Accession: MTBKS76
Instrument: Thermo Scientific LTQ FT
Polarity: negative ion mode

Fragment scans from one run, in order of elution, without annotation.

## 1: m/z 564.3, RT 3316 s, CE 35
504.2	9999
505.3	2054
516.9	268

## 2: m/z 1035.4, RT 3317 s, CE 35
601.2	9999
763.1	6371
619.2	5922
602.2	948
1015.4	569
620.2	507
764.1	413
1016.3	373
990.8	297
992.4	272
975.3	255
987.4	215
761.3	211
1017.9	210

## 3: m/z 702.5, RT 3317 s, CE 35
267.2	9999
255.2	3366
599.4	1709
268.1	1664
452.2	1152
655.3	895
642.8	878
634.8	705
634.0	703
547.8	691
656.9	649
654.5	603
460.8	541
656.0	509
684.6	499
679.1	475
683.8	385
657.6	358
641.7	325
256.1	305
623.6	301
453.0	252
597.2	240
643.6	236
675.3	222
644.7	210

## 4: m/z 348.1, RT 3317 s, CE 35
304.0	9999
207.0	9774
290.9	2705
305.0	1881
208.0	1133
292.9	378
306.1	283
292.0	254

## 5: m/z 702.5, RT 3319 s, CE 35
267.1	9999
599.3	3527
255.3	3264
452.3	2165
268.3	1514
642.9	1481
654.8	1304
656.0	1023
657.2	806
460.9	684
644.5	632
634.6	615
678.5	564
683.2	562
658.5	474
640.8	361
464.4	343
256.2	343
635.5	306
659.3	304
639.1	301
565.3	296
618.3	285
684.2	273
692.4	273
636.2	249
624.4	225
559.5	218
349.1	214
327.3	206

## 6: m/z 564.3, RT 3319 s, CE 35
504.2	9999
505.2	2198
502.2	251

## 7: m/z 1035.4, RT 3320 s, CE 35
601.3	9999
763.1	7460
619.1	6323
602.3	1492
620.3	1322
989.3	995
990.3	893
914.5	818
764.1	658
988.2	571
987.5	561
913.2	548
1016.4	492
685.4	472
480.7	422
583.0	354
954.9	329
761.1	312
384.4	308
1013.4	306
661.3	287
781.2	280
949.0	266
1002.3	259
942.4	245
687.3	244
812.3	222
1015.4	215
957.4	212
895.1	211
967.4	204
917.3	203
955.5	202

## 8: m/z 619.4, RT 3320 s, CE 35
574.0	9999
550.7	7363
552.3	5371
572.0	5180
559.1	4692
483.4	4570
573.1	4421
464.1	4133
524.0	3332
353.0	3291
566.4	3051
398.0	2719
465.0	2649
540.3	2477
366.9	2430
602.3	2340
599.0	2291
601.3	2254
603.2	1921
441.5	1831
457.4	1819
455.3	1814
554.1	1697
505.8	1688
533.5	1680
355.1	1658
433.2	1637
219.1	1623
290.6	1623
592.6	1467
574.6	1461
583.0	1405
458.2	1394
507.1	1387
373.3	1351
377.9	1349

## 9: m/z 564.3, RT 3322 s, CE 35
504.2	9999
505.3	2751
517.9	224

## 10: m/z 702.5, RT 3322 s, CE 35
267.2	9999
255.2	2724
599.3	1817
452.2	1590
268.3	1429
642.7	1056
654.6	821
644.6	796
460.9	537
621.3	466
684.9	438
683.8	420
656.9	414
655.5	396
643.6	395
453.4	392
659.4	353
656.1	337
680.3	336
446.1	324
635.6	299
670.3	248
548.9	238
686.4	238
632.0	204

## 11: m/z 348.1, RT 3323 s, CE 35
304.0	9999
206.9	9608
290.9	2585
305.0	1866
208.1	1026
293.0	370
291.9	210

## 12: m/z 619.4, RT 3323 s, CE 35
573.5	9999
571.7	8344
550.9	8002
551.8	6420
559.5	6376
484.0	5615
482.9	4809
601.5	4697
572.4	4687
457.5	4616
574.3	4296
412.0	3825
597.1	3806
591.8	3010
576.0	3008
546.9	2920
377.8	2717
555.2	2712
306.0	2624
481.6	2607
505.9	2566
576.8	2446
437.9	2344
552.7	2326
534.6	2296
543.3	2278
466.9	2263
493.3	2257
523.8	2245
532.4	2207
354.6	2087
404.3	2052
475.0	2013
375.2	1996
335.1	1977
359.1	1886

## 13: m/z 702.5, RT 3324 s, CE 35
267.2	9999
268.2	2092
255.3	1741
599.4	1443
452.3	1274
656.0	1156
655.0	817
643.0	692
460.9	679
678.7	373
677.9	341
589.6	316
656.9	291
633.9	272
556.6	253
632.7	251
687.6	240
683.0	225
628.4	223
565.1	206

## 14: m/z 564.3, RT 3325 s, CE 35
504.2	9999
505.2	2384
494.9	217
516.7	209

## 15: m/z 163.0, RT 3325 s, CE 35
162.9	9999
126.9	1385
124.9	700
118.9	275
104.1	253
119.9	218
121.9	200

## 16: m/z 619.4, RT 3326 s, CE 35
573.4	9999
600.4	4350
552.7	3257
549.6	2768
550.6	2442
328.2	2135
484.2	1772
482.6	1704
574.2	1699
554.9	1651
560.8	1471
499.1	1435
601.3	1365
551.9	1345
329.3	1230
512.7	1175
506.2	1063
582.2	1005
595.0	1000
457.2	972
545.2	844
572.1	750
575.1	732
564.5	719
441.9	704
556.5	648
372.7	620
321.1	619
535.1	617
569.1	614
577.9	603
561.6	598
409.2	587
610.4	583
521.3	567
309.3	541

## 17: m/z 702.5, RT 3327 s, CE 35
267.2	9999
255.2	3071
599.3	1719
452.3	1606
654.8	1313
268.3	1233
642.8	1045
656.2	881
644.4	470
657.2	428
684.5	424
460.4	401
645.2	398
632.8	391
682.2	370
678.0	321
461.2	300
369.9	274
481.0	253
597.2	249
634.9	226
633.9	217
685.4	215
256.1	214

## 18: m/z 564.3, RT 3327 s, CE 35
504.2	9999
505.1	2458
503.2	228

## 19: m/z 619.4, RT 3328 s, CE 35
573.7	9999
465.0	2082
571.1	1847
552.8	1633
572.6	1601
575.1	1378
549.7	1323
457.1	1227
483.7	1138
600.1	1019
218.9	891
552.1	839
507.7	724
566.4	720
328.0	607
404.6	545
596.9	525
466.8	510
551.2	454
477.0	452
355.0	430
443.0	417
550.5	408
481.4	396
535.8	389
602.1	367
581.0	366
391.0	345
413.4	345
192.1	322
438.1	322
458.3	311
473.1	300
255.6	300
366.1	300
562.5	296

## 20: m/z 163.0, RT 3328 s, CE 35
162.8	9999
126.9	2805
125.0	1380
118.9	754
125.9	370
130.7	325
117.1	263
136.1	246
118.0	142
99.8	124
127.8	124
91.9	115
143.9	113

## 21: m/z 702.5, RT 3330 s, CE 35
267.2	9999
255.2	3679
268.3	2610
452.1	1854
599.4	1759
655.1	1393
256.2	888
655.8	745
642.6	737
679.9	736
656.9	559
682.5	491
460.9	485
644.7	447
678.7	441
632.7	429
461.8	388
634.6	387
606.8	344
633.4	339
694.2	305
446.3	282
524.9	276
590.0	273
685.1	242
563.9	217
554.8	208

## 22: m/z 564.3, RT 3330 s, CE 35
504.1	9999
505.3	2209
502.2	298

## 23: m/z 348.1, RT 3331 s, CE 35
304.0	9999
207.0	9931
290.8	2502
305.0	1987
208.0	1098
292.8	262

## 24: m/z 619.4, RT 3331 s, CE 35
573.7	9999
552.1	4760
572.8	4704
572.1	4643
550.9	4572
483.8	2783
601.1	2705
600.4	2475
465.2	2364
576.0	2358
563.0	2329
457.0	2248
403.5	2237
415.4	2234
489.1	2173
552.9	2003
617.2	1948
482.4	1914
597.2	1722
574.8	1689
416.9	1637
383.2	1612
537.3	1567
602.5	1526
402.3	1507
577.0	1452
295.2	1400
559.2	1308
354.9	1225
338.1	1212
560.1	1163
391.0	1091
505.9	1083
558.3	1083
265.5	1011
561.0	945

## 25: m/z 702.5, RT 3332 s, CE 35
267.2	9999
255.1	2199
599.4	1560
642.7	1293
268.2	1125
656.6	986
633.5	843
452.1	779
654.9	770
683.2	663
460.8	615
641.2	571
678.5	550
671.2	360
644.8	329
685.3	306
658.1	302
464.2	284
327.0	263
680.8	254
590.0	222
655.7	219
622.2	216
256.2	211

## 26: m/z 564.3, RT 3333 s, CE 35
504.2	9999
505.2	2378
502.2	270
516.8	218

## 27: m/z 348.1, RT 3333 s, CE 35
304.0	9999
207.0	9481
290.9	2424
305.0	1800
208.0	1183
292.9	337
292.0	288

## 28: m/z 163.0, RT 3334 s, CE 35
162.9	9999
124.9	3974
126.9	3105
118.9	1498
116.9	460
160.9	290
100.0	197

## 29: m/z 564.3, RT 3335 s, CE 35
504.1	9999
505.2	2301
494.8	293
502.3	241

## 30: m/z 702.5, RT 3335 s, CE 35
267.2	9999
255.3	2881
452.0	1728
599.4	1340
268.2	1240
642.8	1143
655.1	879
461.0	715
678.0	606
656.1	562
644.9	417
256.2	402
658.1	397
659.1	366
632.6	349
633.8	274
644.1	269
591.0	252
639.1	222
622.1	207
461.7	203

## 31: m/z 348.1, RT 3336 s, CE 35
304.0	9999
207.0	9511
290.9	2812
305.0	2069
208.0	1014
292.0	216

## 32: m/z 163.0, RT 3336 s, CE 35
163.0	9999
125.0	5839
127.0	2673
126.0	977
118.9	630
146.8	296
96.8	275
134.9	273
116.7	247
100.0	231
99.1	223

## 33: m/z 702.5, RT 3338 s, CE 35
267.2	9999
255.2	2876
452.2	1992
268.3	1438
599.4	1215
656.9	782
460.9	762
655.9	583
642.6	539
655.1	469
632.9	458
644.9	377
679.0	366
654.4	361
644.1	360
256.3	358
462.0	336
566.8	335
453.4	328
685.4	291

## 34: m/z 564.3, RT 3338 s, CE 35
504.2	9999
505.2	2430

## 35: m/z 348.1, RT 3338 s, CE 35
304.0	9999
207.0	9589
290.8	2590
305.0	1734
208.1	1321
293.0	241
291.9	228

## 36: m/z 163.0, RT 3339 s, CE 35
162.8	9999
126.9	2012
125.1	1235
118.9	1057
127.9	501
121.2	500
126.0	481
94.8	409
121.9	303
132.8	211
89.1	195
145.0	148
120.1	112

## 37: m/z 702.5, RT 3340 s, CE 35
267.2	9999
255.3	2873
599.3	1489
452.1	1433
268.3	1418
656.4	991
655.0	960
642.7	751
657.2	624
632.7	617
634.5	605
683.8	586
644.6	582
678.5	457
665.2	398
464.2	376
541.2	319
686.2	315
555.1	287
550.2	280
524.7	244
461.1	230
597.4	219
460.1	215
450.1	206
465.3	201

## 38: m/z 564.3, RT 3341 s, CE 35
504.2	9999
505.2	2256
437.1	346

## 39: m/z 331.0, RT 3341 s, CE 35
286.9	9999
272.9	8266
331.0	7128
218.9	6103
285.9	3974
313.0	3288
311.2	3215
284.8	2651
232.1	2462
288.1	1528
262.9	1330
181.1	1283
274.1	1224
174.8	1014
201.1	911
219.8	810
296.9	796
261.7	794
259.0	782
236.9	533
171.1	531
224.9	518
199.1	501
233.2	435
161.0	431
211.0	425
307.1	408
293.3	377
300.3	375
316.3	351
295.4	323
311.9	317
234.0	305
239.4	303
172.8	283
313.7	277

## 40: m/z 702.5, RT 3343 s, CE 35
267.3	9999
255.2	2341
452.2	1261
268.3	1178
642.7	901
460.9	809
656.0	721
256.2	695
599.4	530
655.2	504
643.5	438
633.7	416
632.7	412
657.0	375
453.3	343
635.6	307
671.6	307
564.7	246
592.7	218
677.8	217
684.6	210
659.4	209
644.8	206
524.6	203
281.2	202
